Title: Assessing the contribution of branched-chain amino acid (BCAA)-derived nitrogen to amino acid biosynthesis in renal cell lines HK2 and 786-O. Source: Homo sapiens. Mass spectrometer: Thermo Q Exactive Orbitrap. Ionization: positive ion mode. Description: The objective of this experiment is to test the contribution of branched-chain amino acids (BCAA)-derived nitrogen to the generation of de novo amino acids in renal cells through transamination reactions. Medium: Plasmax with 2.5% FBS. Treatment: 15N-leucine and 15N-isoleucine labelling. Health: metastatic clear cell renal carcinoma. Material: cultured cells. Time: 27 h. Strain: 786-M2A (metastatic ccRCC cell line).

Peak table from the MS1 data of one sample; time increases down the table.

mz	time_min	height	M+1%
372.544	12.87	1.1e5	-
252.003	12.87	8.5e4	-
616.567	12.89	1.0e5	-
707.792	12.91	4.6e5	-
712.147	12.91	2.7e5	48
256.165	12.91	2.3e5	-
263.086	12.91	2.0e5	-
712.292	12.91	1.7e5	-
142.086	12.91	1.1e5	-
665.470	12.91	9.2e4	-
712.361	12.93	1.4e5	-
382.864	12.96	2.4e5	-
613.313	13.02	1.1e5	-
238.037	13.02	1.0e5	-
206.151	13.02	9.6e4	-
167.106	13.02	9.5e4	-
713.002	13.04	2.6e5	-
619.943	13.04	9.0e4	-
712.786	13.06	2.0e5	-
175.144	13.06	1.6e5	-
711.860	13.06	1.6e5	-
154.086	13.06	1.1e5	-
174.112	13.06	1.1e5	-
129.102	13.06	9.3e4	-
233.149	13.06	8.4e4	-
746.095	13.08	4.8e5	38
100.039	13.08	1.2e5	-
260.221	13.10	2.7e5	-
160.075	13.10	1.5e5	-
180.101	13.10	1.3e5	-
260.185	13.10	1.2e5	-
199.179	13.10	1.0e5	-
127.111	13.10	9.1e4	-
98.984	13.13	7.8e5	-
212.126	13.13	2.4e5	-
212.079	13.13	1.5e5	-
259.092	13.13	1.0e5	-
712.717	13.15	3.4e5	-
622.690	13.15	2.3e5	-
444.030	13.15	1.3e5	-
252.159	13.15	1.1e5	-
212.179	13.15	9.9e4	-
408.367	13.15	8.9e4	-
142.938	13.15	8.5e4	-
142.122	13.17	2.3e5	-
270.147	13.17	1.6e5	-
622.815	13.17	1.1e5	-
262.896	13.17	1.0e5	-
297.915	13.17	9.7e4	-
712.004	13.19	3.4e5	-
713.073	13.19	3.2e5	-
212.061	13.19	2.5e5	-
342.201	13.19	2.1e5	-
262.050	13.19	2.0e5	-
611.183	13.19	1.1e5	-
664.605	13.19	9.4e4	-
622.314	13.21	6.8e5	-
621.316	13.21	6.6e5	-
621.191	13.21	6.6e5	-
307.082	13.21	4.1e5	47
212.105	13.21	3.9e5	-
613.157	13.21	3.7e5	57
713.216	13.21	2.0e5	-
713.145	13.21	1.9e5	-
665.269	13.21	1.5e5	-
156.101	13.21	1.2e5	-
131.106	13.21	1.1e5	-
246.133	13.21	9.1e4	-
383.216	13.21	8.6e4	-
710.360	13.23	1.1e6	55
710.502	13.23	1.1e6	31
710.218	13.23	1.1e6	-
621.566	13.23	7.1e5	102
709.645	13.23	4.0e5	-
251.175	13.23	2.0e5	-
249.071	13.23	1.9e5	-
160.096	13.23	1.2e5	-
432.067	13.23	1.1e5	-
372.065	13.23	1.0e5	-
349.066	13.23	1.0e5	-
143.081	13.23	8.4e4	-
711.215	13.25	9.6e5	-
622.189	13.25	8.1e5	-
214.098	13.25	4.6e5	15
212.086	13.25	3.8e5	-
529.985	13.25	2.9e5	-
212.128	13.25	2.2e5	-
212.108	13.25	1.4e5	-
212.010	13.25	1.1e5	-
168.123	13.25	9.0e4	-
709.789	13.27	1.0e6	-
621.940	13.27	6.9e5	91
712.858	13.27	2.9e5	-
525.028	13.27	1.6e5	-
621.691	13.29	4.8e5	-
215.094	13.29	2.2e5	-
114.055	13.29	8.3e4	-
621.066	13.31	3.8e5	-
212.063	13.31	2.3e5	-
712.433	13.31	9.9e4	-
621.815	13.33	6.4e5	-
621.441	13.33	5.9e5	-
714.642	13.33	1.8e5	-
188.115	13.33	1.3e5	-
664.538	13.33	8.3e4	-
712.574	13.36	2.4e5	-
529.969	13.36	2.0e5	-
162.112	13.36	1.1e5	-
712.930	13.38	3.1e5	-
713.216	13.38	2.1e5	-
713.360	13.38	2.1e5	-
510.004	13.40	2.8e5	-
711.931	13.40	2.4e5	-
712.499	13.40	1.2e5	-
129.102	13.40	9.6e4	-
570.997	13.42	2.9e5	46
404.024	13.42	9.7e4	-
284.196	13.44	1.3e5	-
622.814	13.44	1.2e5	-
712.718	13.48	2.1e5	-
110.071	13.48	1.0e5	-
665.403	13.48	9.8e4	-
98.984	13.50	8.2e5	-
716.467	13.50	1.6e5	-
261.159	13.50	1.0e5	-
133.086	13.50	8.8e4	-
712.076	13.52	2.9e5	-
665.537	13.52	1.0e5	-
711.863	13.55	1.1e5	-
98.984	13.57	7.3e5	-
247.093	13.57	4.6e5	-
105.074	13.57	4.0e5	-
215.015	13.57	2.2e5	-
275.257	13.57	1.4e5	-
248.090	13.57	1.4e5	-
665.003	13.57	1.3e5	-
155.117	13.57	1.2e5	-
143.106	13.57	9.7e4	-
191.127	13.57	9.5e4	-
332.278	13.57	8.9e4	-
606.082	13.57	8.4e4	-
137.983	13.59	1.1e5	-
302.146	13.61	1.3e5	-
141.050	13.61	1.2e5	-
170.128	13.61	1.1e5	-
233.654	13.63	1.2e5	-
480.841	13.63	1.0e5	-
364.201	13.65	1.1e5	-
164.091	13.65	9.2e4	-
712.787	13.67	2.8e5	-
262.123	13.67	1.6e5	-
315.157	13.67	1.5e5	-
714.889	13.67	1.3e5	-
405.198	13.67	1.2e5	-
170.096	13.67	9.0e4	-
252.003	13.67	8.6e4	-
183.101	13.70	9.1e4	-
319.897	13.70	8.7e4	-
398.829	13.70	8.7e4	-
306.869	13.70	8.3e4	-
715.471	13.72	1.7e5	-
212.063	13.72	1.6e5	-
138.068	13.74	9.2e5	-
141.138	13.74	8.6e4	-
170.139	13.74	8.5e4	-
128.953	13.76	2.4e5	-
215.163	13.76	1.2e5	-
306.092	13.76	1.0e5	-
246.133	13.76	9.3e4	-
247.166	13.76	9.0e4	-
715.803	13.78	7.7e5	76
712.217	13.78	2.1e5	-
716.637	13.78	1.9e5	-
108.080	13.78	1.6e5	-
132.102	13.78	1.5e5	-
129.127	13.78	1.4e5	-
109.101	13.78	1.3e5	-
143.039	13.78	1.3e5	-
430.070	13.78	1.1e5	-
261.120	13.80	1.1e6	-
156.076	13.80	5.4e5	-
156.138	13.80	3.6e5	-
709.644	13.80	2.7e5	-
712.075	13.80	2.1e5	-
374.062	13.80	1.3e5	-
125.037	13.80	1.2e5	-
715.969	13.82	8.0e5	-
93.056	13.82	4.6e5	-
151.096	13.82	3.1e5	-
715.553	13.82	3.0e5	-
122.096	13.82	2.8e5	-
185.630	13.82	2.1e5	-
715.885	13.84	8.6e5	-
715.720	13.84	5.7e5	185
716.302	13.84	5.2e5	-
484.974	13.84	4.5e5	-
714.973	13.84	1.7e5	-
250.037	13.86	2.6e5	-
185.128	13.88	9.6e5	-
94.065	13.88	6.6e5	-
